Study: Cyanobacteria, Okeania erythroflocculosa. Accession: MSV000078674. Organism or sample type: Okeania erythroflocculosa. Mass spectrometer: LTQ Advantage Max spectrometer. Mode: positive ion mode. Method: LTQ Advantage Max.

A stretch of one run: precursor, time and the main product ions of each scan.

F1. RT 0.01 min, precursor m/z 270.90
large	176.9848 207.1259 212.8651 215.1817 239.2220 243.2811 247.7882 253.2167 256.2397
small	119.1186 157.1821 160.1060 187.0904 210.9862

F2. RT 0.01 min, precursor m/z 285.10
large	223.0622 229.1467 267.1631
small	112.0354 125.0409 126.9686 159.2004 173.1691 186.9154 217.2740 225.1631 235.1150 253.1756 257.0965

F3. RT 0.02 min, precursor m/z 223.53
large	117.0355 167.9935 205.1397
small	111.1104 123.1153 133.0911 149.0031 164.9449 167.1292 176.9796 181.1437 183.0583 187.2322 206.1853

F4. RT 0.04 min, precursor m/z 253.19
large	197.1134 217.1926 225.2415 229.0099 235.0943 246.8969
small	132.9588 145.0741 177.2278 196.1077 211.1315 229.8620 245.7893 247.9010

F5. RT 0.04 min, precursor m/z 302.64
large	206.8207 209.0221 245.9244 267.0859 275.1350 285.0844 290.7655
small	218.1775 226.0972 226.8362 256.1672 270.1594 280.0619 296.2932

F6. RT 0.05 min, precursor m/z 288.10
large	111.0064 120.9875 176.1139 177.0827 178.1469 189.0875 190.2421 203.1772 204.2238
small	110.1100 121.9994 175.0421 218.2086 270.1587

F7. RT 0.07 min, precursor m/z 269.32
large	205.2098 223.0770 237.0292 241.1592 251.0903
small	95.0739 123.0889 135.1195 137.0794 148.9469 154.9800 168.8773 177.1885 195.0987

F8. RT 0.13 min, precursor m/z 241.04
large	146.8979 185.1466 213.1996 220.9491 222.9541 231.0995
small	81.0918 95.1015 135.0016 198.1576 200.1626 202.7971 204.8425 216.0247

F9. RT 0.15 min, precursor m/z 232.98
large	163.0324 215.0228 217.1711
small	106.9760 123.1055 145.1072 149.1362 173.9601 174.9642 177.0975 187.2044 189.1544 205.0290 217.9003

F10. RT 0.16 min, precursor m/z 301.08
large	145.0887 163.0142 173.0695 179.2332 203.1373 224.8563 227.2137 229.1923 233.0343 251.0564 255.2188 267.0977 283.1639 289.3221

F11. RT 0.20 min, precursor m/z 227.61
large	94.9748 109.0358 121.0540 134.9978 191.0750 209.1359
small	80.9656 82.9838 107.0637 138.8945 143.0804 149.0596 199.1538 210.2329

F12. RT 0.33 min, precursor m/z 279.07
large	149.0702 204.1886 204.8258
small	165.0737 233.1594 249.0690 261.1466

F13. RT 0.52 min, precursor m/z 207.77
large	66.9594 81.0059 94.9986 109.1345 122.9681 133.1005 137.0784 151.1846 178.9633 184.8374 190.2234
small	69.0339 151.9959 154.9263

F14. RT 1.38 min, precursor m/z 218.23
large	126.9542 158.9319
small	97.9585 140.9087 145.0755

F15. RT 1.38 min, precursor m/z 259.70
large	201.1275 214.1816
small	160.1490 182.0107 183.1485 186.1210 210.1723 216.2111 224.2161 228.1675 236.8013 240.9895 241.9896 246.9264

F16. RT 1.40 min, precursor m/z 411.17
large	244.9038 249.0932 286.8828 304.8125 365.0646
small	189.0036 227.0010 275.1046 350.9346 373.0994 375.0440 377.8159 378.8379 379.9672

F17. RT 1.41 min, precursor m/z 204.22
large	59.9950 126.9081 144.8943 192.1155 198.7822
small	74.0372 84.0394 85.0333 127.8679 176.0136 180.7879 186.0087 199.9109 200.8806

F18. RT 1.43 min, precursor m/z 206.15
large	146.8696
small	70.9826 86.0452 93.9959 200.8097

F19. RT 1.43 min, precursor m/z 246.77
large	188.0040 199.9935 228.0731
small	118.0167 146.0438 152.1105 181.9926 187.0294 196.1819 198.0698 201.1528 203.1825 210.2183 229.0552

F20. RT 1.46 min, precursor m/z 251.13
large	205.0287 222.9261 232.9587
small	118.8675 128.9911 143.0476 146.8348 156.9196 160.9193 188.9473 190.9641 227.7696

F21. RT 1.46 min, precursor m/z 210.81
large	175.0360 192.8818 202.1600 205.2068
small	138.1726 152.1609 155.1141 166.8622 168.9322 170.2128 171.0271 183.0405 195.2083 196.1607

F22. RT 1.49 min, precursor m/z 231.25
large	84.0455 125.9344 130.0063 171.9320
small	128.0409 144.1637 153.9996 167.1144 172.9887 185.1317 187.1290 189.1716 213.0989 216.1155

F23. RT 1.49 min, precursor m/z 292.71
large	233.1537 234.1150 276.1519
small	114.0946 196.0881 239.8425 246.2183 248.0023 260.2715 262.2041 268.8166 274.0438 275.0370 277.1385

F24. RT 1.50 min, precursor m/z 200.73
large	84.0370 97.9776 116.0785 154.0333 156.0235 172.9530 182.0220 183.0218 184.0213 186.0476 186.8871 189.7816 193.1211 194.8169

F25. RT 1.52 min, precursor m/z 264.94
large	241.1157 241.7288
small	156.9659 160.8317 192.8508 202.9709 205.0374 205.9272 207.0465 218.8222 222.9426 232.9819 247.2352 250.7211

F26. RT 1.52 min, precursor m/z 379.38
large	222.1285 265.9727 335.1333 361.1961
small	196.1178 204.0816 205.9841 224.1647 248.0500 290.1916 317.2112 332.9792 347.0513 373.3361

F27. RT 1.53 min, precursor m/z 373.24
large	197.0363 199.1121 349.8752 355.0936
small	270.3407 292.3346 293.1907 300.1844 301.0182 326.9939 342.9817 349.0985 356.2844 357.8747

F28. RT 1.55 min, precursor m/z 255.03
large	231.7516
small	116.1281 122.9815 138.0846 186.9683 190.8862 196.0721 226.8071 237.2188 243.1463 245.7292 247.9654 249.2061 253.1987

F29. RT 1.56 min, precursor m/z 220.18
large	97.9587 161.0363
small	82.9703 84.0233 94.0026 127.0271 128.0299 128.9526 138.0633 160.0107 174.2081 197.0641 202.0509 202.9326

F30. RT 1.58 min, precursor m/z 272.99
large	165.0677 194.8643 204.8796 214.2186 229.0975 244.9465 249.7598 264.0262
small	90.9807 168.8689 178.9466 227.1618 255.1589 260.2318
